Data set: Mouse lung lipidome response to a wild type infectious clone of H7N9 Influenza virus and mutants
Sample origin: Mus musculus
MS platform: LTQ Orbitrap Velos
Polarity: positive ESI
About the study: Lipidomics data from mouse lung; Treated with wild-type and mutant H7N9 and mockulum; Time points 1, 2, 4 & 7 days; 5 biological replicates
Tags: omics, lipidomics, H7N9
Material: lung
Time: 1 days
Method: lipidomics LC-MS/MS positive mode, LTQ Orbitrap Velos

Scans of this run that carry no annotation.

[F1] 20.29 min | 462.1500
    455.2600 / 38
    443.2598 / 64
    419.2458 / 974
    418.2408 / 1000
    417.2386 / 67
    401.2410 / 79
    374.1122 / 44
    359.0309 / 56
    341.0099 / 45
    334.2156 / 37
    195.0026 / 88
    185.0853 / 31
    176.9932 / 78
    113.0595 / 67
    100.1121 / 221
    99.0435 / 49

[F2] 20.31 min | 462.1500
    445.9812 / 23
    445.1024 / 1000
    444.4528 / 212
    443.3991 / 46
    427.0746 / 13
    425.8304 / 13
    420.3918 / 14
    419.3322 / 189
    418.2992 / 228
    417.1989 / 106
    404.3221 / 10
    402.2483 / 22
    401.2313 / 50
    400.3096 / 24
    399.2852 / 63
    388.2608 / 22
    383.2557 / 14
    381.1805 / 21
    377.1810 / 30
    363.2165 / 11
    332.2057 / 17
    267.2222 / 16
    257.0801 / 14
    242.1036 / 11
    195.0994 / 11
    155.1631 / 11
    123.1014 / 17
    100.0560 / 14

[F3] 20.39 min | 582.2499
    537.1918 / 21
    481.1302 / 23
    433.1536 / 1000
    377.0913 / 655
    321.0286 / 148
    253.9241 / 13
    244.9974 / 58
    184.0730 / 19
    167.9797 / 15
    147.0205 / 19

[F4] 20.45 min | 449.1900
    433.1222 / 25
    431.3957 / 85
    430.6981 / 27
    413.4050 / 11
    405.3987 / 18
    404.1395 / 293
    403.2164 / 76
    393.2161 / 54
    389.3751 / 13
    372.1577 / 1000
    371.2051 / 141
    361.1576 / 41
    243.0339 / 16
    172.1906 / 11
    171.2054 / 44

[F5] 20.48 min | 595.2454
    586.6931 / 621
    578.3365 / 344
    577.2310 / 1000
    563.3611 / 87
    559.4604 / 151
    551.1835 / 105
    550.2790 / 124
    537.3563 / 295
    536.2614 / 120
    535.4218 / 224
    533.1931 / 89
    532.1512 / 119
    498.8256 / 115
    495.2643 / 91
    493.3706 / 146
    492.2876 / 186
    488.4317 / 93
    483.2121 / 119
    479.3229 / 77
    457.3342 / 89
    407.3004 / 85
    397.2914 / 101
    365.2540 / 83
    333.1925 / 99
    291.1557 / 96
    211.0944 / 142
    195.0072 / 99
    184.0451 / 449

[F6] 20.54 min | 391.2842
    374.3350 / 14
    373.2500 / 102
    346.1762 / 28
    331.2450 / 13
    328.2297 / 28
    317.1458 / 12
    279.8776 / 17
    279.0629 / 1000
    277.3457 / 11
    261.0018 / 222
    259.9035 / 26
    166.9257 / 210
    148.9092 / 839
    113.0177 / 245

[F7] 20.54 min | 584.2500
    539.1923 / 18
    483.1272 / 21
    435.1598 / 110
    434.1585 / 52
    433.1536 / 1000
    379.0966 / 51
    378.0928 / 39
    377.0914 / 651
    321.0285 / 159
    244.9973 / 51
    147.0202 / 19

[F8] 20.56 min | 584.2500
    566.2130 / 18
    540.1574 / 10
    539.1109 / 221
    521.3650 / 13
    435.1259 / 110
    434.1245 / 64
    433.1362 / 1000
    371.1896 / 12

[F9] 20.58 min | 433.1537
    416.3716 / 30
    415.3664 / 92
    414.4939 / 23
    397.2318 / 11
    388.3456 / 29
    387.4245 / 14
    378.0715 / 31
    377.1021 / 1000
    376.2946 / 11
    370.3177 / 28
    359.2562 / 12
    351.3372 / 11
    345.1461 / 13
    335.2126 / 30
    323.8482 / 13
    322.8937 / 158
    321.8105 / 25
    320.9099 / 261
    318.9209 / 26
    289.2394 / 15
    279.1155 / 13
    275.1153 / 21
    269.0588 / 21
    244.9710 / 107
    239.0659 / 11
    210.9611 / 31
    208.9272 / 13
    141.1517 / 11

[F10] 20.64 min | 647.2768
    630.4163 / 363
    629.5976 / 1000
    628.7899 / 516
    612.4031 / 186
    611.1336 / 335
    602.3116 / 116
    601.4276 / 177
    591.2991 / 126
    589.4294 / 364
    588.6503 / 290
    587.4669 / 434
    586.4744 / 212
    584.1953 / 253
    573.4430 / 187
    566.4017 / 120
    561.9592 / 191
    559.3894 / 162
    548.4927 / 151
    539.3610 / 111
    515.4356 / 137
    506.5557 / 122
    462.3914 / 136
    459.4341 / 121
    447.3348 / 131
    413.2181 / 167
    343.2468 / 426
    195.0896 / 170
    184.1016 / 287

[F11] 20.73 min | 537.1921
    537.1904 / 127
    481.1297 / 204
    416.0367 / 247
    415.0354 / 57
    377.0911 / 1000
    360.0287 / 63
    359.0258 / 47
    345.9760 / 107
    344.9759 / 77
    342.0178 / 51
    321.0284 / 930
    300.0620 / 383
    299.0616 / 356
    282.0511 / 319
    281.0510 / 299
    241.0620 / 63
    223.0636 / 44
    221.0840 / 53
    184.0731 / 128
    175.0153 / 41
    174.0843 / 38
    173.0804 / 107
    167.0552 / 78
    165.0309 / 71
    150.0435 / 65
    149.0447 / 331
    147.0204 / 257
    104.1069 / 45

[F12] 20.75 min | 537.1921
    520.0480 / 493
    518.4202 / 31
    504.1044 / 169
    481.1320 / 492
    433.9970 / 15
    433.1564 / 672
    377.1260 / 1000
    365.2624 / 49
    364.2513 / 27
    282.0446 / 55
    281.0416 / 49
    184.1327 / 13

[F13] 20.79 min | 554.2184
    538.2830 / 33
    537.2567 / 1000
    536.2628 / 423
    511.4169 / 105
    510.3785 / 38
    509.3484 / 546
    496.4378 / 108
    495.5527 / 31
    494.2930 / 119
    493.3643 / 36
    491.3446 / 480
    480.4124 / 32
    479.3040 / 38
    474.3773 / 52
    473.4479 / 164
    456.4837 / 36
    455.4030 / 72
    437.4393 / 32
    433.2820 / 84
    431.2575 / 46
    424.3961 / 46
    413.3904 / 38
    379.2945 / 40
    369.1550 / 45
    364.1092 / 44
    294.2505 / 30
    197.0832 / 39
    184.0549 / 40

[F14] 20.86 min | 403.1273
    343.1951 / 135
    329.1567 / 49
    329.0207 / 43
    284.2672 / 313
    283.2634 / 1000
    271.2766 / 54
    267.2675 / 142
    215.1411 / 48
    211.0870 / 53
    202.2156 / 88
    189.1297 / 38
    135.0624 / 60
    128.9561 / 52
    123.0436 / 55
    118.9284 / 45

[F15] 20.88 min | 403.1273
    393.9117 / 34
    386.3100 / 118
    385.3244 / 630
    384.3925 / 191
    367.3267 / 84
    361.0978 / 62
    358.2677 / 268
    357.3819 / 116
    345.2981 / 75
    344.3109 / 59
    343.3197 / 228
    340.2635 / 254
    339.3358 / 79
    333.2159 / 38
    329.2194 / 283
    322.2613 / 51
    312.3652 / 38
    298.1563 / 34
    289.1984 / 28
    284.2466 / 330
    283.2831 / 1000
    271.1819 / 51
    227.2836 / 36
    197.2530 / 49
    181.2077 / 31
    140.9214 / 35
    135.0970 / 38
    107.1447 / 36

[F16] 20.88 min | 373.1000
    357.0675 / 43
    301.0584 / 25
    287.0064 / 260
    286.0095 / 34
    285.0092 / 65
    284.2663 / 261
    283.2630 / 1000
    283.0504 / 12
    270.9745 / 12
    268.9958 / 44
    267.0030 / 10
    196.0381 / 11
    149.0453 / 17

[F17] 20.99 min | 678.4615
    603.6215 / 45
    413.1366 / 50
    403.3144 / 54
    332.6654 / 55
    313.1352 / 43
    226.9178 / 44
    184.0730 / 1000
    133.0850 / 105
    132.8902 / 59
    122.1577 / 41
    116.9247 / 38

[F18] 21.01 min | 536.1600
    518.3614 / 47
    415.0367 / 320
    364.2615 / 44
    359.0287 / 156
    355.0696 / 27
    353.3048 / 20
    344.9763 / 303
    341.0178 / 101
    326.9659 / 79
    299.0618 / 1000
    283.0305 / 21
    281.0512 / 811
    266.2840 / 28
    258.1102 / 18
    239.0948 / 59
    225.0429 / 57
    223.0632 / 100
    221.0841 / 132
    184.0732 / 754
    173.0807 / 206
    167.0554 / 131
    149.0448 / 637
    147.0656 / 58
    129.0545 / 18
    125.0000 / 12
    104.1071 / 315
    100.1124 / 20
    99.0441 / 43

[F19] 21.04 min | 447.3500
    431.9898 / 23
    431.0418 / 832
    430.2328 / 103
    429.3503 / 187
    402.2386 / 97
    401.3486 / 19
    391.2085 / 41
    387.2158 / 111
    384.2111 / 127
    374.9901 / 21
    370.9799 / 25
    366.2253 / 38
    365.2274 / 21
    349.2937 / 46
    347.2274 / 35
    343.1408 / 34
    315.2241 / 21
    307.1818 / 303
    293.2445 / 280
    292.2919 / 68
    289.0298 / 1000
    287.2247 / 37
    166.9863 / 24
    149.0123 / 54
    141.0489 / 601
    123.0839 / 19
    99.0672 / 137
    83.1087 / 20

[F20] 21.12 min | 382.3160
    365.2925 / 147
    364.2872 / 362
    350.3589 / 10
    347.2555 / 27
    346.1920 / 51
    340.0769 / 24
    338.1554 / 15
    337.3309 / 472
    336.3514 / 40
    327.0430 / 18
    324.2099 / 20
    323.1538 / 11
    322.3352 / 45
    319.2679 / 42
    305.3643 / 12
    301.1891 / 10
    283.1741 / 19
    277.2825 / 13
    268.2249 / 13
    246.2191 / 18
    220.2331 / 19
    216.1845 / 13
    185.1111 / 16
    175.0452 / 568
    165.0287 / 11
    157.0141 / 13
    151.0749 / 25
    103.0607 / 1000

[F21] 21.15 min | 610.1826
    434.9279 / 14
    425.3273 / 36
    418.9948 / 152
    415.0379 / 52
    400.9843 / 270
    359.0336 / 20
    355.0694 / 881
    344.9760 / 144
    339.0400 / 25
    326.9660 / 40
    299.1731 / 14
    299.0616 / 399
    285.0094 / 1000
    281.0511 / 315
    268.9764 / 28
    266.9986 / 170
    239.0946 / 269
    225.0427 / 78
    223.8598 / 14
    221.0839 / 553
    184.0730 / 131
    171.0739 / 15
    167.0548 / 81
    149.0447 / 448
    147.0655 / 51
    143.8638 / 14
    115.8605 / 13
    95.0859 / 18

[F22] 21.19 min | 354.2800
    338.0921 / 15
    337.2377 / 343
    335.7073 / 13
    319.3222 / 15
    309.2419 / 63
    296.1121 / 23
    295.2696 / 22
    293.9677 / 17
    291.2219 / 10
    285.0875 / 13
    267.0072 / 106
    175.8389 / 15
    175.0684 / 758
    119.1040 / 11
    103.0394 / 1000

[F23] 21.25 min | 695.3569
    686.9675 / 113
    686.3467 / 315
    678.5360 / 117
    677.5239 / 1000
    676.5286 / 517
    663.4026 / 110
    662.5947 / 214
    659.4113 / 227
    649.4271 / 217
    637.4709 / 445
    634.8646 / 284
    632.5182 / 117
    631.5301 / 117
    621.4333 / 121
    610.4399 / 146
    597.4879 / 159
    574.3152 / 106
    571.5848 / 210
    554.5730 / 182
    552.5300 / 291
    551.6036 / 175
    510.5512 / 455
    509.5614 / 121
    508.4645 / 129
    466.4490 / 131
    427.3813 / 102
    357.9190 / 227
    184.0903 / 226

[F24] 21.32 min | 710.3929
    693.5713 / 518
    692.4692 / 1000
    678.5708 / 259
    674.3240 / 241
    665.5311 / 423
    660.6636 / 182
    658.5778 / 242
    650.5465 / 110
    647.5895 / 401
    638.3915 / 189
    637.4382 / 554
    636.7695 / 131
    629.6314 / 122
    625.3964 / 113
    623.2550 / 535
    619.5190 / 109
    612.5931 / 179
    611.5271 / 113
    610.0923 / 128
    605.5549 / 189
    598.5500 / 124
    580.4590 / 216
    569.5427 / 352
    568.3248 / 148
    525.5209 / 400
    480.2699 / 121
    391.9056 / 124
    368.2091 / 128

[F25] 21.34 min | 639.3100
    639.3100 / 95
    583.2476 / 1000
    582.2448 / 353
    581.2435 / 24
    527.1849 / 433
    526.1825 / 272
    525.1779 / 44
    471.1220 / 61
    470.1197 / 53
    469.1188 / 12
    395.0908 / 108
    394.0894 / 141
    393.0860 / 85
    339.0284 / 45
    338.0269 / 66
    337.0228 / 73
    239.0470 / 18
    184.0727 / 12
    148.1205 / 11
    147.1166 / 16

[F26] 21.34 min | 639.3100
    584.0836 / 30
    583.1937 / 641
    582.2848 / 1000
    581.3676 / 138
    527.2103 / 19
    526.2175 / 30

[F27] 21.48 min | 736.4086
    727.5416 / 59
    719.1262 / 1000
    718.4355 / 380
    717.6440 / 50
    700.6592 / 76
    692.4852 / 49
    691.5227 / 109
    680.4152 / 56
    679.3274 / 37
    676.6846 / 36
    675.9480 / 75
    673.5852 / 39
    638.3931 / 79
    637.3274 / 314
    636.5381 / 50
    635.6593 / 48
    627.6234 / 37
    595.4225 / 130
    593.5858 / 39
    591.3901 / 57
    561.3285 / 35
    552.4015 / 37
    551.5143 / 652
    546.7274 / 47
    545.2961 / 38
    416.3559 / 37
    185.0329 / 104
    183.9788 / 542

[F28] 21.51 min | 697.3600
    680.4044 / 49
    679.4310 / 117
    661.5325 / 30
    659.4108 / 65
    653.4085 / 17
    652.3762 / 73
    641.1507 / 19
    639.3863 / 45
    638.5397 / 129
    637.4034 / 1000
    622.4446 / 17
    621.0009 / 21
    617.3636 / 14
    616.6281 / 14
    612.5112 / 18
    602.8113 / 31
    599.5675 / 162
    573.5484 / 33
    567.3182 / 14
    565.4751 / 16
    556.4025 / 40
    512.4292 / 84
    494.1200 / 14
    454.4828 / 23
    452.4352 / 18
    429.3917 / 27
    411.0759 / 25
    183.9362 / 22

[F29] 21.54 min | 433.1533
    415.2514 / 40
    388.2419 / 17
    377.9258 / 16
    377.0275 / 751
    370.2278 / 10
    369.1992 / 15
    335.1385 / 1000
    333.7480 / 11
    322.8259 / 90
    320.9295 / 297
    318.9281 / 16
    313.2425 / 11
    279.0540 / 260
    275.0962 / 17
    271.2055 / 114
    244.9050 / 52
    243.2209 / 12
    241.0742 / 13
    222.9800 / 52
    215.0652 / 81
    210.9935 / 13
    205.1849 / 12
    159.0522 / 18

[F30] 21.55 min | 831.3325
    756.1526 / 53
    739.5685 / 50
    581.2331 / 63
    433.1515 / 58
    418.3942 / 52
    387.7574 / 46
    283.2635 / 71
    278.2821 / 44
    195.0358 / 1000
    185.0768 / 64
    184.0730 / 554
    117.0434 / 42
    116.9678 / 462
    116.0926 / 47
    108.9164 / 53

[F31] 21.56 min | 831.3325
    814.4999 / 14
    813.7159 / 136
    812.8143 / 107
    794.6344 / 23
    787.7466 / 16
    786.4685 / 36
    785.5983 / 19
    784.6377 / 16
    773.5483 / 17
    771.4879 / 31
    770.5992 / 16
    763.7261 / 17
    744.5551 / 55
    743.4636 / 73
    732.6427 / 19
    699.2236 / 25
    690.1761 / 24
    659.3633 / 52
    647.4686 / 21
    646.6282 / 160
    645.6910 / 68
    571.5103 / 15
    537.6585 / 23
    527.3497 / 18
    513.4451 / 16
    283.3222 / 49
    194.9763 / 1000
    184.0860 / 29

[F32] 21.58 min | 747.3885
    730.4453 / 228
    729.4620 / 1000
    718.8311 / 237
    715.4991 / 110
    712.6608 / 83
    702.3931 / 99
    689.5298 / 101
    684.2744 / 118
    673.4877 / 81
    662.4877 / 178
    649.5537 / 607
    647.4592 / 78
    645.5262 / 140
    626.8463 / 116
    623.6678 / 101
    606.4801 / 532
    604.3902 / 99
    562.4832 / 104
    548.4633 / 99
    509.2834 / 87
    465.3517 / 82
    464.0974 / 104
    463.3552 / 202
    445.4863 / 107
    427.3161 / 97
    367.2036 / 140
    340.4171 / 131
    183.9856 / 283

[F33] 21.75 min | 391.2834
    381.9550 / 11
    374.3528 / 22
    373.3660 / 88
    355.3763 / 12
    346.2152 / 21
    337.3344 / 13
    333.2101 / 23
    279.9431 / 15
    279.0776 / 1000
    278.2274 / 40
    261.1036 / 242
    259.8898 / 26
    250.9455 / 169
    166.9344 / 197
    148.9328 / 965
    113.1437 / 325
    71.0412 / 106

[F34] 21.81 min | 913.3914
    904.7277 / 114
    899.1749 / 78
    896.8174 / 97
    895.6083 / 1000
    881.8364 / 87
    877.5443 / 88
    869.5261 / 91
    864.5968 / 98
    856.6115 / 153
    854.8676 / 136
    853.3973 / 264
    850.7039 / 92
    828.4824 / 145
    826.5924 / 349
    825.5741 / 305
    815.6272 / 76
    795.6021 / 105
    785.5381 / 113
    769.4558 / 86
    749.6973 / 76
    731.3887 / 89
    728.7196 / 370
    659.4189 / 252
    653.6743 / 500
    591.4482 / 106
    556.3580 / 118
    551.3406 / 83
    430.2512 / 86

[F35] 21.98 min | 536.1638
    518.3635 / 13
    503.1064 / 27
    415.0364 / 481
    364.2616 / 15
    359.0283 / 155
    355.0694 / 24
    344.9761 / 245
    341.0180 / 111
    326.9652 / 68
    299.0617 / 1000
    283.0303 / 15
    281.0511 / 820
    239.0942 / 50
    225.0423 / 42
    223.0632 / 99
    221.0839 / 104
    184.0731 / 180
    173.0806 / 58
    167.0553 / 130
    159.0651 / 25
    149.0448 / 589
    147.0655 / 57
    104.1071 / 87
    100.1122 / 12

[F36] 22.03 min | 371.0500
    371.0545 / 59
    355.0698 / 10
    353.0437 / 42
    329.0074 / 110
    310.9968 / 101
    295.0021 / 17
    268.9495 / 78
    252.9545 / 16
    237.0830 / 10
    195.0358 / 1000
    192.8971 / 18
    161.0303 / 15
    159.0148 / 27
    118.9836 / 21
    116.9680 / 141
    106.0863 / 37

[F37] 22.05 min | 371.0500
    356.0578 / 14
    354.9806 / 677
    353.0287 / 279
    335.1345 / 14
    329.9173 / 34
    328.9899 / 1000
    328.3656 / 23
    326.2434 / 39
    325.3417 / 35
    315.2181 / 27
    314.0869 / 27
    313.1228 / 39
    311.0596 / 95
    309.3505 / 16
    307.2888 / 14
    294.9694 / 136
    268.9452 / 37
    268.2921 / 28
    259.1470 / 566
    255.1833 / 21
    252.9737 / 24
    241.1840 / 131
    195.0238 / 223
    161.0695 / 22
    146.9918 / 134
    128.9642 / 122
    111.0376 / 20
    106.1264 / 48

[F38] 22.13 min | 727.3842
    710.4647 / 73
    669.3307 / 1000
    613.2687 / 895
    582.6013 / 68
    570.8391 / 65
    557.2043 / 243
    503.0005 / 60
    487.7862 / 85
    369.1830 / 420
    344.8492 / 64
    300.9026 / 68
    268.1359 / 61
    259.8632 / 71
    223.7393 / 68
    184.0738 / 260
    166.9367 / 63
    160.9056 / 57
    149.1600 / 65

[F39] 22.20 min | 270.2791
    253.1679 / 743
    252.1680 / 736
    240.2087 / 22
    237.2568 / 15
    235.1541 / 34
    234.1393 / 120
    229.0760 / 22
    228.2324 / 38
    225.9058 / 14
    225.1453 / 52
    224.2707 / 15
    217.1035 / 21
    214.2638 / 39
    211.9813 / 69
    209.8474 / 51
    205.1330 / 12
    199.0773 / 18
    195.1086 / 23
    184.9309 / 27
    181.1431 / 22
    178.1622 / 36
    171.1255 / 29
    164.0468 / 23
    158.0829 / 1000
    156.1774 / 19
    145.9385 / 17
    110.1072 / 19
    97.1345 / 26

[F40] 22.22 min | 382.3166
    365.3560 / 60
    364.2810 / 315
    352.4278 / 17
    347.3544 / 14
    346.2639 / 28
    340.2089 / 19
    339.2639 / 17
    338.3922 / 14
    337.2482 / 322
    336.2758 / 44
    325.2110 / 22
    324.2740 / 32
    322.1721 / 72
    319.2904 / 87
    310.3812 / 20
    306.2368 / 17
    294.0717 / 14
    290.2547 / 113
    289.2614 / 22
    277.1744 / 10
    247.2833 / 11
    226.2346 / 12
    175.9095 / 13
    175.1214 / 467
    151.1225 / 20
    119.0778 / 13
    103.0364 / 1000

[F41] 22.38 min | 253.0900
    235.1341 / 1000
    225.2031 / 48
    221.2233 / 13
    217.1004 / 182
    211.7680 / 41
    211.0672 / 955
    209.1676 / 23
    207.1561 / 136
    199.1180 / 21
    197.0447 / 91
    195.0045 / 353
    193.1117 / 138
    177.1856 / 51
    174.0459 / 20
    170.9373 / 16
    169.0147 / 80
    166.1012 / 21
    165.1386 / 84
    151.1535 / 22
    141.1224 / 62
    137.1628 / 24
    127.1091 / 27
    125.1186 / 23
    123.1106 / 99
    121.1577 / 23
    112.9959 / 21
    98.9544 / 18
    84.9516 / 13

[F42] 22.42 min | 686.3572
    669.3640 / 674
    668.4667 / 175
    667.8116 / 34
    653.9156 / 27
    641.5637 / 53
    628.4771 / 31
    626.6479 / 33
    623.4292 / 46
    605.4352 / 39
    588.4517 / 41
    546.3656 / 528
    545.5191 / 175
    459.4299 / 34
    447.1779 / 47
    432.0489 / 115
    431.0843 / 1000
    430.0675 / 315
    429.0557 / 430
    392.2408 / 32
    371.1315 / 49
    357.0931 / 117
    356.1053 / 73
    355.0426 / 124
    343.1133 / 142
    341.9838 / 43
    341.0807 / 69
    267.0674 / 31
    184.0117 / 122

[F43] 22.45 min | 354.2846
    337.8783 / 24
    337.1998 / 494
    336.2261 / 152
    319.3542 / 32
    318.3186 / 30
    310.2796 / 11
    309.1939 / 57
    296.1083 / 18
    295.2224 / 16
    294.2080 / 25
    267.0056 / 43
    194.2402 / 24
    193.1231 / 16
    192.1273 / 22
    191.1033 / 16
    175.0234 / 751
    152.1682 / 19
    151.0694 / 21
    125.1612 / 12
    124.0832 / 13
    123.1378 / 16
    116.1000 / 23
    109.1265 / 14
    103.0387 / 1000

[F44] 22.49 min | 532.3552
    515.4122 / 42
    514.3989 / 112
    488.4642 / 26
    487.3306 / 1000
    486.4448 / 32
    469.3886 / 39
    431.2658 / 194
    391.3557 / 44
    375.1838 / 14

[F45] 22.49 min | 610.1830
    418.9959 / 107
    415.0357 / 44
    400.9844 / 183
    359.0247 / 18
    355.0697 / 672
    344.9756 / 121
    341.3045 / 77
    339.0394 / 21
    326.9661 / 30
    299.0618 / 304
    285.0095 / 740
    281.0509 / 228
    268.9792 / 34
    266.9988 / 135
    239.0946 / 183
    225.0429 / 49
    221.0842 / 401
    193.1218 / 51
    186.0774 / 37
    185.0768 / 211
    184.0732 / 1000
    167.9798 / 27
    167.0553 / 80
    149.0448 / 347
    147.1164 / 25
    147.0663 / 31
    147.0032 / 26
    125.0000 / 36

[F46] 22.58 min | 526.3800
    526.3765 / 225
    508.3655 / 123
    470.1199 / 41
    343.3116 / 23
    342.3077 / 11
    283.2633 / 17
    258.1104 / 11
    199.1326 / 18
    186.0775 / 270
    185.0768 / 390
    184.0731 / 1000
    124.9997 / 15
    106.1109 / 20
    105.1103 / 158
    104.1070 / 454

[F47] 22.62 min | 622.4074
    605.3533 / 25
    604.3969 / 74
    578.4478 / 273
    577.4146 / 98
    576.6052 / 15
    566.3544 / 24
    563.2370 / 17
    562.4020 / 31
    559.4860 / 14
    524.4725 / 16
    481.3554 / 188
    392.3641 / 12
    338.0235 / 13
    184.7790 / 24
    183.9984 / 1000

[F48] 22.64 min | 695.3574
    687.0328 / 155
    678.6121 / 164
    677.5424 / 1000
    676.7298 / 218
    652.2706 / 136
    650.5128 / 350
    638.4590 / 171
    637.5399 / 509
    636.3596 / 215
    635.5201 / 160
    631.4595 / 169
    621.5587 / 243
    619.5698 / 153
    597.5016 / 572
    594.4921 / 224
    593.1508 / 193
    592.2125 / 152
    571.6517 / 168
    565.5088 / 193
    554.4945 / 242
    552.6652 / 304
    551.5770 / 195
    531.0878 / 176
    525.3935 / 152
    510.5952 / 393
    341.2170 / 207
    291.3044 / 161
    184.2336 / 133

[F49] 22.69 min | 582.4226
    573.5431 / 32
    565.4414 / 41
    564.4026 / 298
    552.2178 / 19
    546.2648 / 21
    538.6754 / 16
    537.3689 / 132
    536.2228 / 16
    527.9438 / 19
    527.1893 / 109
    526.1844 / 894
    525.1415 / 126
    524.3952 / 1000
    523.3217 / 24
    522.6204 / 25
    519.3400 / 128
    509.3770 / 24
    501.4494 / 63
    483.4231 / 22
    470.2626 / 22
    441.3490 / 150
    440.3509 / 24
    439.3624 / 48
    388.3587 / 16
    371.0965 / 38
    298.1275 / 17
    297.1170 / 18
    283.9856 / 26

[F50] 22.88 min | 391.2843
    374.2520 / 18
    373.3825 / 91
    349.9386 / 10
    346.2471 / 17
    345.3343 / 12
    331.1912 / 18
    328.1497 / 13
    285.2848 / 15
    279.1142 / 1000
    277.2264 / 11
    260.9704 / 219
    250.9833 / 16
    195.0188 / 72
    177.1046 / 24
    166.9377 / 194
    148.9530 / 895
    113.0809 / 366
    71.1040 / 118

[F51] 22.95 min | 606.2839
    589.4009 / 47
    588.3228 / 1000
    576.4870 / 21
    561.3790 / 46
    548.4007 / 95
    547.3217 / 29
    546.3984 / 466
    545.4125 / 34
    543.4601 / 20
    532.4818 / 22
    531.7567 / 34
    529.2556 / 25
    516.3040 / 98
    508.4612 / 22
    465.4455 / 131
    364.2655 / 250
    341.3651 / 20
    325.2621 / 20
    321.9837 / 454
    293.7502 / 54
    268.1528 / 20
    267.2076 / 56
    266.1783 / 66
    265.2164 / 125
    250.0452 / 24
    243.1227 / 40
    184.1642 / 24
    135.0385 / 23
